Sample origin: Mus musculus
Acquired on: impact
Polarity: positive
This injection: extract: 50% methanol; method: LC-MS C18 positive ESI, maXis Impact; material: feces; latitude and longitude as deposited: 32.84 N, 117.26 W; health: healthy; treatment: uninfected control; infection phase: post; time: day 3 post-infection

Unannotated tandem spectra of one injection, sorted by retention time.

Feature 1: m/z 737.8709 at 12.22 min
| m/z (Th) | I % |
| :--- | :--- |
| 117.097 | 100 |
| 157.126 | 52 |
| 175.137 | 95 |
| 380.248 | 50 |
| 389.253 | 67 |
| 409.270 | 56 |
| 438.292 | 76 |
| 447.295 | 88 |
| 467.311 | 70 |
| 496.336 | 67 |
| 505.335 | 81 |
| 525.351 | 55 |
| 621.419 | 60 |
| 679.463 | 51 |

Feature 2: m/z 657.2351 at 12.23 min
| m/z (Th) | I % |
| :--- | :--- |
| 117.096 | 77 |
| 133.094 | 82 |
| 226.956 | 96 |
| 395.258 | 92 |
| 409.270 | 74 |
| 424.278 | 91 |
| 438.294 | 94 |
| 453.300 | 82 |
| 468.300 | 73 |
| 482.319 | 68 |
| 504.331 | 100 |
| 525.355 | 98 |
| 583.390 | 85 |
| 598.396 | 72 |

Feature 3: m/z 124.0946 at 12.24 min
| m/z (Th) | I % |
| :--- | :--- |
| 79.061 | 13 |
| 81.074 | 8 |
| 83.066 | 31 |
| 106.072 | 9 |
| 107.066 | 5 |
| 120.085 | 5 |
| 121.092 | 13 |
| 122.101 | 47 |
| 124.092 | 100 |

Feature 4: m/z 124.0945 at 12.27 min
| m/z (Th) | I % |
| :--- | :--- |
| 83.066 | 34 |
| 105.048 | 5 |
| 106.072 | 5 |
| 107.077 | 16 |
| 121.093 | 6 |
| 122.103 | 36 |
| 124.091 | 100 |

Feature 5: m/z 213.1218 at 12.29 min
| m/z (Th) | I % |
| :--- | :--- |
| 131.064 | 31 |
| 132.074 | 35 |
| 146.086 | 32 |
| 172.088 | 33 |
| 173.100 | 100 |
